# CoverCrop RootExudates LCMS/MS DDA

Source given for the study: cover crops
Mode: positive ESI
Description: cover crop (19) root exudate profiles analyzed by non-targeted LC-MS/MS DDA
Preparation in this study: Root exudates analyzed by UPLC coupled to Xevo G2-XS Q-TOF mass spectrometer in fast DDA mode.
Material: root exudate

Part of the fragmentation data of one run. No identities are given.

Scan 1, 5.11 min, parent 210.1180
m/z,Int.
67.0628,80
82.0664,1000
83.0880,67
91.0541,51
93.0584,47
95.0944,47
97.0705,47
102.0288,49
103.0521,47
109.0754,54
110.0611,495
115.0560,51
122.0342,74
123.0860,89
137.0583,47
138.1071,54
146.0991,49
150.1372,98
153.0659,67
154.1272,58
160.0718,76
164.1340,47
164.1457,232
166.0657,83
166.0718,126
167.0681,78
168.0904,88
168.0971,48
181.0652,94
181.0825,58
181.0949,190
192.1423,185
193.0928,136
195.0868,89
195.1072,112
196.0889,91

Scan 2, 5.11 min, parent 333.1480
m/z,Int.
93.0768,178
105.0357,156
112.1163,163
114.0937,250
117.0386,156
133.0975,161
138.1316,189
139.1162,244
141.1142,255
148.0772,178
149.0678,205
155.1149,1000
161.0684,244
161.1305,228
175.0788,183
183.1223,161
185.1360,228
189.0137,161
190.1191,267
204.9834,328
207.0740,300
213.1338,189
228.1473,350
235.0991,183
239.1480,161
244.1099,228
244.1855,167
257.0997,167
263.1107,167
293.1308,205
293.1778,261
315.1195,272
315.1397,183
316.1669,289
316.2353,380
333.1480,300

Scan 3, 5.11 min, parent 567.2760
m/z,Int.
87.0496,295
100.0913,589
124.0749,268
133.0895,411
150.1467,411
155.0656,558
174.0538,295
177.0964,607
184.0780,268
210.1196,402
211.1013,268
218.0553,438
223.1343,277
226.1564,357
243.1207,375
249.1383,268
317.7307,268
341.7883,1000
347.1599,286
373.1419,286
375.2742,348
380.1515,366
394.2807,304
445.0667,295
445.1392,321
450.2769,321
474.8299,277
476.1146,455
501.8678,411
518.1516,259
530.9749,295
531.0426,393
535.3620,277
537.2540,312
537.3514,277
550.3561,295

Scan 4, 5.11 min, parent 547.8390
m/z,Int.
115.0962,352
127.0745,386
130.0687,318
172.1297,443
172.1445,329
174.1501,341
175.0994,386
196.1718,1000
214.0522,398
220.0658,477
227.1093,909
241.1815,659
244.0812,318
269.1256,477
275.2163,409
279.0713,398
283.7274,432
325.7603,375
339.2672,318
340.2006,329
353.2097,318
404.2503,659
404.9906,523
410.2039,523
430.2197,557
435.3464,318
441.2641,341
451.2225,421
465.1366,489
483.8409,341
513.0999,386
529.2832,398
530.2747,329
530.2930,761
530.3245,443

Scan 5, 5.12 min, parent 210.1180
m/z,Int.
65.0438,75
79.0521,89
81.0653,83
82.0661,1000
82.0729,365
83.0894,290
84.0829,80
85.0234,132
86.9619,72
91.0593,132
93.0754,95
95.0827,63
107.0845,69
110.0624,483
111.0267,78
113.0337,95
118.0653,103
122.0710,63
138.0830,69
149.0839,69
150.1285,72
151.0426,69
153.0716,86
154.1259,69
155.0820,69
164.1364,121
164.1464,530
164.1599,138
167.0705,106
168.0986,63
177.0933,193
180.1956,72
182.0679,124
193.1065,72
195.1057,411
196.0913,141

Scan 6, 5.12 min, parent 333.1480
m/z,Int.
108.0889,499
133.0791,288
140.1065,317
140.1172,355
141.0306,317
145.1127,547
146.1141,566
151.1227,355
161.0766,317
164.0506,269
164.1174,384
171.1159,269
176.0899,278
185.0987,355
192.1501,355
196.0865,643
197.1324,393
201.0761,432
204.9761,286
204.9871,1000
206.1107,365
211.1512,288
216.1126,470
229.0666,499
230.1610,374
251.0988,307
251.1107,509
252.1924,278
272.0652,269
275.2236,288
291.0892,278
292.1667,556
297.1497,317
305.2303,355
315.2116,298
316.1733,269

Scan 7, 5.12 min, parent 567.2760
m/z,Int.
100.0594,570
171.0731,367
210.1429,354
224.0420,456
228.1585,797
256.2049,418
267.0892,380
269.2151,494
273.1661,380
290.1807,405
296.0344,418
307.0713,418
361.3142,570
368.2165,354
376.1674,570
379.1242,481
383.1660,506
388.2744,709
389.2215,747
408.2949,392
419.0896,405
424.8235,430
433.6593,1000
438.1335,392
444.1822,354
450.6802,468
452.3639,532
452.7526,570
465.2121,380
476.8342,443
535.1370,418
549.1031,544
549.3467,556
550.2608,607
550.3116,822
551.1052,557

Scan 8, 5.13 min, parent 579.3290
m/z,Int.
89.0640,273
114.0924,1000
130.0907,394
156.0853,364
207.0605,333
227.1130,283
253.1386,333
279.0905,283
291.1596,505
303.1995,344
348.2975,394
358.1541,323
359.1990,384
374.1744,414
395.4808,303
422.2276,283
433.2771,333
449.7275,283
450.8314,273
473.2993,990
478.1841,333
481.0905,303
514.3564,555
518.2256,414
520.8849,364
526.2830,444
536.0438,404
541.1685,273
553.2720,323
561.8501,353

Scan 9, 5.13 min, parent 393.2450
m/z,Int.
72.0796,1000
114.0914,328
115.0928,294
161.0925,250
163.0745,311
179.0764,328
203.0750,200
215.0562,394
215.1813,228
219.1030,239
219.1406,272
233.1237,255
237.0037,439
242.8546,244
252.1671,218
268.1738,261
274.1718,283
280.2092,244
287.1596,306
287.1962,250
290.1908,228
295.0667,411
298.1919,272
303.7473,344
310.2179,207
332.1613,255
335.1024,244
340.2345,283
341.2477,261
353.1649,907
353.1795,531
358.2378,422
375.2583,217
376.2594,250
378.1661,244
393.2418,563

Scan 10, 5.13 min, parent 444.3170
m/z,Int.
93.0714,466
98.0945,369
107.0884,582
120.0187,359
156.1385,670
174.1510,747
178.0854,320
192.1546,340
205.1291,320
236.1448,311
237.1512,379
256.1734,350
262.0528,466
270.0545,320
277.1103,350
278.1412,359
283.2071,337
301.2290,330
315.1802,379
316.2497,398
316.2706,320
355.2128,330
363.0388,350
365.2730,1000
372.2975,437
381.3167,456
387.2029,369
390.2236,427
397.2129,359
398.1722,379
407.2580,369
414.6997,320
414.7744,359
417.7438,398
426.0798,427
436.3188,398

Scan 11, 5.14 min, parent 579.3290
m/z,Int.
112.1218,576
147.0698,530
171.1038,439
205.1169,470
209.1685,500
252.0562,742
256.2221,454
268.1941,454
282.1216,606
306.0453,424
306.1156,667
325.2750,788
337.1994,636
351.7458,454
356.1976,485
383.1898,424
391.6870,485
400.7185,500
409.2613,454
411.1014,439
413.2046,424
428.2397,409
433.0770,636
445.0987,530
448.2535,530
449.2495,424
449.3283,515
450.1966,667
451.3206,454
497.1961,394
502.0880,394
506.2314,576
518.3331,682
553.8190,394
561.2988,1000
562.1942,394

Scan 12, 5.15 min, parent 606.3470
m/z,Int.
89.0593,374
89.0652,1000
99.0836,645
103.0432,364
112.1156,452
121.0923,319
128.0769,373
131.0767,337
143.1090,335
207.0684,310
211.0688,505
212.0654,674
281.1448,727
291.1602,302
319.1654,497
336.1932,577
341.1247,373
341.1487,346
346.1038,656
346.1389,674
349.2327,293
354.1842,310
368.2396,337
408.7874,594
426.2490,497
450.8993,736
451.3005,559
453.2579,523
459.2726,364
470.2427,390
476.2724,319
495.2576,373
560.2822,594
582.7796,381
589.3657,426
593.6854,541

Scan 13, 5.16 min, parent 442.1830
m/z,Int.
91.0595,93
114.0926,98
115.0886,101
147.1227,96
152.1055,108
159.1258,134
162.1338,181
174.1502,171
210.1505,164
217.1716,118
224.1187,96
225.1571,98
237.1761,113
241.1982,111
256.1866,113
265.2166,101
266.2147,222
277.1927,91
282.1558,91
353.1178,118
390.1662,113
399.2537,126
405.1780,164
406.1021,101
413.2038,1000
413.7133,247
424.3048,106
425.0972,101
425.2433,98

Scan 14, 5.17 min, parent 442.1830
m/z,Int.
60.0453,73
115.0910,65
118.0931,65
133.1046,69
139.0379,75
153.1000,132
159.1218,87
162.0316,79
163.1541,113
180.0775,145
183.0621,67
207.0676,95
210.1444,139
237.0994,154
242.1846,89
259.1966,101
266.2169,99
268.2088,77
277.2154,81
285.2228,89
297.7234,67
298.2652,69
309.2577,69
348.1750,251
354.2378,87
361.1715,71
367.1096,75
384.2048,81
385.2032,65
413.2055,1000
413.7057,182
415.7724,75
423.2933,69
424.3014,85
425.2123,99
425.2542,71

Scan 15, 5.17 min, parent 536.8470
m/z,Int.
100.1180,341
107.0863,151
126.9852,372
130.1090,151
210.1487,352
223.1446,171
225.1940,281
233.1433,216
302.7375,186
313.1872,206
315.1012,161
325.0693,221
335.7457,196
343.2434,191
351.2123,151
351.7340,189
351.7496,228
392.1987,263
392.2910,309
419.1603,201
420.2327,321
456.3392,437
460.3473,156
461.8218,186
464.3169,317
464.8216,1000
465.3085,206
465.3330,583
465.8275,874
473.3369,324
476.3445,201
510.2422,166
519.2198,306
520.1431,256
528.8831,181

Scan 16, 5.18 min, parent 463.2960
m/z,Int.
84.0486,258
88.0379,264
110.0617,208
112.1100,421
114.0876,377
127.0759,239
156.0473,195
165.0913,201
165.1375,252
170.1129,252
189.0290,208
200.0915,208
201.1623,245
209.1665,346
214.1668,226
220.1435,333
221.1022,208
223.0916,497
244.1647,189
251.1298,440
251.1783,189
264.1266,201
273.1205,277
275.2073,233
309.1437,289
310.2412,233
319.2915,189
347.1080,189
349.2291,189
371.0765,189
373.2644,201
375.2330,1000
382.2538,327
424.0583,226
445.2261,270
453.1923,258

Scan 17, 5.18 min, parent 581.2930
m/z,Int.
107.0883,516
109.0563,462
145.0652,419
149.0334,452
175.1132,441
205.1095,333
206.1142,290
224.1403,688
324.7748,538
340.6775,290
341.2503,290
355.2743,355
363.1872,355
387.7990,290
437.8563,1000
444.1064,387
446.8518,301
458.6561,452
473.2773,764
474.0542,322
496.2166,322
500.8895,376
507.8806,355
509.9156,946
510.3861,409
519.5523,301
548.1249,495
560.3718,322
563.3162,366
564.3077,570
564.4005,366

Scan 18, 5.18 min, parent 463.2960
m/z,Int.
150.0307,459
189.1331,365
200.1906,392
206.1187,378
209.1498,365
224.0968,716
229.0412,432
231.1654,459
235.0509,649
252.1498,459
263.1761,365
265.1066,581
269.1037,568
274.1281,635
279.1582,365
285.7515,743
292.2319,446
305.0998,730
316.7605,798
325.2715,933
331.1942,608
342.0446,500
355.1388,459
362.2455,608
395.2417,500
400.1428,459
406.2927,473
406.7208,1000
407.1797,527
418.2623,554
422.2793,392
428.3200,473
446.2057,568
446.2596,608
447.2309,378
454.4438,405

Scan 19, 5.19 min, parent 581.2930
m/z,Int.
114.0996,694
155.1372,316
207.0700,408
224.1321,357
224.1436,337
228.1656,530
244.2064,575
264.1659,775
295.1959,449
303.1673,326
304.1597,347
307.1323,388
322.2576,520
337.2375,500
341.2466,459
345.1844,480
384.1868,367
389.8273,1000
390.2498,436
392.2468,469
393.2734,337
439.1677,377
459.8375,408
467.3709,704
500.0161,449
507.8723,347
509.8656,530
509.8921,965
510.3772,337
515.2560,480
536.0615,408
564.2162,459
567.1978,541
571.8912,388
572.3705,480
573.4099,663

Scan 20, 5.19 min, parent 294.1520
m/z,Int.
113.0757,23
119.0844,19
123.0853,44
131.0842,20
131.0918,25
150.0297,18
153.0099,21
154.1324,18
179.0793,21
194.1042,57
195.1049,209
195.1165,73
207.0903,26
207.1043,104
208.1079,68
208.1203,46
209.1227,34
211.0962,60
212.1084,80
213.1568,29
213.1670,22
224.1065,79
231.9335,19
235.0636,24
235.1268,20
239.1206,35
248.1461,120
249.1409,27
249.1601,50
262.0588,21
263.1665,49
263.1767,22
264.1778,39
279.1610,1000
280.1566,38
280.1708,116

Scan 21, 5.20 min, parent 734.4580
m/z,Int.
100.1186,55
199.1215,44
201.0595,74
246.1819,62
256.0885,35
303.1730,35
354.2307,38
392.0768,46
433.2317,36
434.0426,34
441.2082,89
444.2723,41
445.1963,46
493.1040,35
509.3143,94
558.3135,35
562.7870,39
606.1912,34
618.3132,45
621.4768,45
626.2563,81
627.2991,34
634.1904,38
634.4716,41
643.8501,44
655.3510,38
690.3708,38
690.5002,74
690.9950,35
700.4215,41
712.3815,38
717.2673,69
717.9688,54
734.4645,1000

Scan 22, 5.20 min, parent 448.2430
m/z,Int.
99.0671,59
114.0892,63
145.1013,32
147.0397,53
147.1151,43
169.1328,34
170.1482,41
171.1219,60
175.1481,40
197.1081,48
200.1634,38
224.0962,46
236.1001,34
238.0807,52
244.1021,57
260.0746,78
261.0741,39
261.1581,34
266.0211,37
274.1479,46
293.2030,34
300.1746,55
307.2576,37
311.1301,64
313.2368,44
330.1920,36
331.2235,140
348.2606,1000
348.2813,63
349.2709,165
361.0120,39
367.1804,35
388.2842,37
403.2930,53
413.2179,57
430.2050,53

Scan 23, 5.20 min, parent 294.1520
m/z,Int.
91.0550,23
95.0929,30
117.1401,25
131.0879,66
134.0675,26
148.0828,24
177.1391,48
194.0997,30
195.1055,210
196.1107,36
198.1508,34
207.0813,23
207.0995,30
207.1067,78
208.1042,33
208.1145,88
209.1196,24
211.1033,139
211.1153,32
212.1082,20
221.1221,30
225.1102,20
228.1891,22
234.1320,31
239.1864,30
248.1414,116
249.1526,28
251.1762,22
263.1612,23
263.1692,46
264.1736,26
276.1687,26
278.1565,25
279.1627,1000
280.1656,301
280.1816,60

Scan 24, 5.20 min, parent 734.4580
m/z,Int.
190.1313,50
195.1330,25
202.0509,26
209.0902,25
215.1431,64
245.1841,28
322.1222,22
334.1661,23
372.1875,44
396.2355,25
429.2103,21
444.1855,21
461.3882,35
515.1943,25
521.1825,46
553.1813,32
572.7790,24
595.7866,29
613.9987,25
619.2458,25
672.3400,31
688.2967,23
690.5047,46
705.4106,22
711.2339,25
713.8666,22
716.4097,26
725.4479,26
732.1976,25
734.4638,1000

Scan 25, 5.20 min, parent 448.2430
m/z,Int.
114.0949,163
122.0600,44
134.1118,62
163.1170,66
182.1158,45
197.1382,48
198.1048,44
200.0999,42
208.0715,58
224.1412,45
235.1400,42
247.0629,39
259.1149,63
261.1047,40
264.1889,54
277.1333,40
277.2281,80
283.2117,59
284.1259,42
302.0643,52
307.0275,59
313.0323,39
327.1503,42
332.8106,42
338.2598,51
348.2643,1000
349.0784,40
349.2535,46
349.2677,201
362.1453,61
407.0362,67
411.3170,51
412.3347,59
420.1986,40
421.1523,67
448.2378,404

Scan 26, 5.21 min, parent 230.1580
m/z,Int.
91.0541,401
107.0872,192
117.0771,433
119.0447,241
119.0775,194
119.0877,415
128.0611,353
128.0746,345
129.0730,1000
131.0918,417
134.0982,265
141.0797,192
147.0301,249
147.0799,329
148.1095,468
154.0825,305
157.1031,265
159.1162,192
161.1153,553
163.0663,313
172.1102,192
174.1296,433
175.0713,441
175.0804,289
184.1200,401
185.0609,257
186.0936,232
186.1304,409
190.0123,232
198.0391,337
198.0808,377
200.1410,754
202.1623,200
203.0771,896
213.0847,561
223.7620,249

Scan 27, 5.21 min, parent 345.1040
m/z,Int.
72.0863,132
94.0706,118
95.0474,135
100.0807,122
107.0880,102
111.0809,171
114.0866,111
114.0927,192
116.0728,184
124.0862,95
136.0800,99
141.0772,178
145.1044,155
155.1107,132
167.0611,105
174.0965,257
183.1151,118
187.0753,95
197.0963,164
200.1359,115
213.1552,95
213.2005,250
217.1139,128
229.1273,135
235.1584,276
248.0545,158
250.1448,99
255.1572,148
264.1619,118
265.0848,109
268.2243,299
273.1689,1000
283.1680,99
305.1288,102
316.1922,102
327.1787,184

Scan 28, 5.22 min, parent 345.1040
m/z,Int.
89.0602,172
105.0738,95
107.0922,98
109.1067,246
114.0948,147
116.0728,425
160.0811,119
160.1439,147
161.0813,140
174.1350,105
187.1263,112
191.0701,175
201.1333,102
215.1498,116
216.0698,95
217.9636,95
223.1127,179
255.1540,162
256.1121,137
256.1642,165
257.1674,109
257.1863,98
259.1266,161
261.8816,126
270.2008,175
271.0558,95
273.1602,699
273.1717,1000
273.2071,126
274.1732,98
274.1824,169
286.2450,277
300.1576,112
305.1379,225
309.1738,183
328.2460,105

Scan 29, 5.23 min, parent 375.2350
m/z,Int.
72.0807,300
72.0871,147
93.0772,92
98.0638,76
100.1091,74
144.1065,70
147.1191,99
171.0855,90
176.1583,63
179.1156,65
185.0998,63
187.0735,78
189.0924,146
190.0901,99
196.1738,70
197.0558,60
202.0884,66
204.0950,74
218.1151,63
243.1916,113
246.1382,91
254.1371,61
259.2034,61
260.1689,70
273.1938,94
276.2422,92
286.1732,110
287.1764,63
287.2026,65
298.1724,115
335.1299,170
340.2275,1000
341.2330,216
357.2782,83
358.2405,164
359.2540,73

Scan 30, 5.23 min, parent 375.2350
m/z,Int.
67.0623,147
72.0791,512
72.0831,256
93.0785,135
107.0496,160
114.0972,135
124.0822,135
135.0805,135
143.0858,156
145.0664,210
145.1003,216
157.0938,160
168.1127,141
171.1401,153
175.0407,153
181.1016,150
189.0922,204
217.1750,147
241.1260,138
243.1738,200
268.2015,172
286.1686,175
286.1893,150
287.1515,138
287.1649,154
290.1829,141
330.2126,400
332.2116,135
333.1142,163
335.1265,153
340.2215,611
340.2373,1000
341.2228,144
341.2346,324
357.1797,153
358.2436,228

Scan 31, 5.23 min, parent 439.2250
m/z,Int.
89.0631,380
98.1004,375
100.0404,248
100.0815,227
114.0865,201
114.0960,401
126.0981,201
133.0830,566
133.0907,263
144.0741,831
149.0222,349
157.0486,1000
177.1096,238
191.1054,217
209.1632,243
210.1477,217
216.1408,211
217.8937,217
228.1655,280
230.1350,238
255.1265,238
268.2756,264
269.0759,211
280.1553,259
307.1368,259
342.0938,285
347.1776,201
353.1798,269
368.2249,312
381.1741,206
403.3153,333
408.2192,364
425.7416,275
439.2258,449

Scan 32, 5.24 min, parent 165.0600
m/z,Int.
67.0536,293
77.0365,537
77.0429,783
80.0600,317
84.0088,220
84.9648,256
91.0518,537
91.0575,707
95.0874,293
98.0114,232
103.0507,293
109.0664,1000
115.0601,415
117.0688,268
119.0878,232
121.0905,268
127.0563,451
131.0509,427
131.0649,268
132.0564,464
135.0266,244
135.0784,305
138.0407,354
139.0533,396
139.0601,787
140.0446,232
147.0792,244
150.0222,232
151.0221,220
163.0544,573

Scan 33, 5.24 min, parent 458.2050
m/z,Int.
99.9968,110
103.0382,114
103.0815,99
146.1002,101
169.1078,105
186.1962,81
187.0750,85
202.0913,112
227.0945,99
275.2290,83
279.2296,74
283.0914,69
321.2485,96
331.2223,119
346.1995,99
353.2122,81
359.2277,72
376.2282,94
397.2888,67
400.1924,83
400.3195,1000
400.3427,109
401.3189,83
417.1317,69
417.1667,78
417.2243,76
417.2391,94
418.1501,101
418.2090,134
430.1810,87
440.2640,96
440.3217,205
441.1453,125
441.2464,119
441.2680,96
441.3192,110

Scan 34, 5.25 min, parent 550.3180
m/z,Int.
114.1031,724
116.1167,408
118.0233,306
126.1348,357
135.1201,388
145.0705,327
195.0792,327
220.0730,378
231.0504,347
236.1294,664
237.0427,367
256.0337,378
282.1753,337
307.1201,500
309.2255,429
313.1027,500
322.0859,316
357.1108,316
410.6573,480
423.2485,408
426.8074,316
433.2708,704
438.0433,673
452.1581,398
476.0847,306
480.0747,378
491.8595,439
493.2622,1000
504.1112,316
505.9689,398
519.2985,357
529.2796,816
532.2559,623
532.3400,474
533.3332,378
534.1563,541

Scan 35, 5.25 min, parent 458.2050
m/z,Int.
107.0883,239
121.0946,512
121.1008,321
125.0981,478
133.0920,1000
141.0866,399
148.0606,239
151.1016,232
188.1473,290
196.1801,369
197.1656,340
199.0488,246
206.0575,616
221.0415,326
224.1337,355
233.1105,261
242.0941,232
254.2136,275
275.2041,232
291.1986,239
292.0399,261
295.0339,297
295.1735,601
320.1352,369
342.2612,297
346.0778,239
361.1712,348
366.7633,478
371.1528,261
380.8889,623
398.7808,239
400.3224,342
405.1266,254
413.2256,275
440.2723,428
441.0953,239

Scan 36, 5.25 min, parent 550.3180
m/z,Int.
74.0579,466
121.0308,659
146.0607,375
149.0236,580
172.1161,330
174.1594,489
191.1154,682
218.0201,307
221.0699,534
223.1485,477
226.1464,330
227.1782,409
233.1062,807
246.1411,557
249.1399,307
279.1352,591
282.1122,375
285.8470,500
327.1856,318
330.0712,489
344.1650,500
349.1601,602
383.1739,375
397.0838,511
413.2863,318
419.2519,455
421.8217,386
440.2537,432
450.3697,375
451.7302,352
460.3072,318
464.1757,534
465.2329,1000
491.2170,420
515.2894,318
548.0571,375

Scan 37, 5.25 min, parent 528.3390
m/z,Int.
114.0948,1000
133.0907,91
134.0889,72
135.0795,75
173.1334,93
209.0993,91
214.1440,72
226.1567,70
235.1204,86
247.1814,75
280.1928,93
284.1480,113
291.2242,86
294.2077,70
298.2051,97
307.0995,75
341.2372,86
351.7505,167
352.2327,86
353.1924,134
359.1011,79
384.1712,72
389.1610,75
413.7598,77
428.3323,143
438.7243,247
485.2294,106
492.3380,240
493.1898,188
497.2292,82
510.3441,107
510.3701,140
511.1932,109
511.2804,229
512.3460,86
521.8083,111

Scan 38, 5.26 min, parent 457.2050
m/z,Int.
84.0831,380
88.0798,324
114.0899,593
132.0837,390
141.0893,556
149.0216,407
149.0291,539
156.1472,362
157.0536,937
159.0592,324
161.1241,362
165.1391,306
166.0771,324
174.1613,399
180.0353,482
185.0951,343
199.0878,371
207.0417,649
211.1187,908
233.0708,380
269.1893,482
280.1503,547
292.0814,473
294.2230,343
341.0768,362
343.2986,362
345.2055,380
359.2003,343
360.2216,334
413.2190,519
423.3046,473
439.1750,927
439.2239,575
439.2693,1000
440.3156,449
457.1999,598

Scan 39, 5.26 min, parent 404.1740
m/z,Int.
72.0455,137
114.0960,420
147.1191,178
161.1328,146
178.1213,274
191.0746,342
193.0534,164
199.0701,132
201.0127,132
207.0782,301
212.1631,142
224.0943,164
227.1833,260
228.1035,228
234.1831,142
236.1381,201
238.2066,196
274.1343,452
291.1897,284
297.9777,155
298.1689,137
305.1939,155
331.7669,301
343.2106,142
344.1808,1000
344.1985,452
345.1914,534
346.1550,160
347.1497,945
353.1296,251
361.1978,196
364.2259,146
383.3200,137
387.1590,256
387.1848,496
398.8273,174

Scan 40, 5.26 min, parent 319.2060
m/z,Int.
80.0545,111
85.0424,76
95.0896,87
109.0748,108
109.0829,235
109.1045,106
113.0642,256
119.0922,71
121.0970,113
125.0213,90
137.0706,951
146.1009,74
149.0585,79
149.1096,237
155.0827,274
171.0804,92
181.0451,98
183.1160,100
196.1044,98
201.0990,137
203.1404,93
203.1492,75
208.1427,185
219.1568,251
220.1404,135
224.0804,71
225.0988,182
237.1634,1000
238.0011,79
238.1643,98
238.1735,124
249.0540,87
263.0670,76
264.1738,182
273.0779,100
302.1689,166
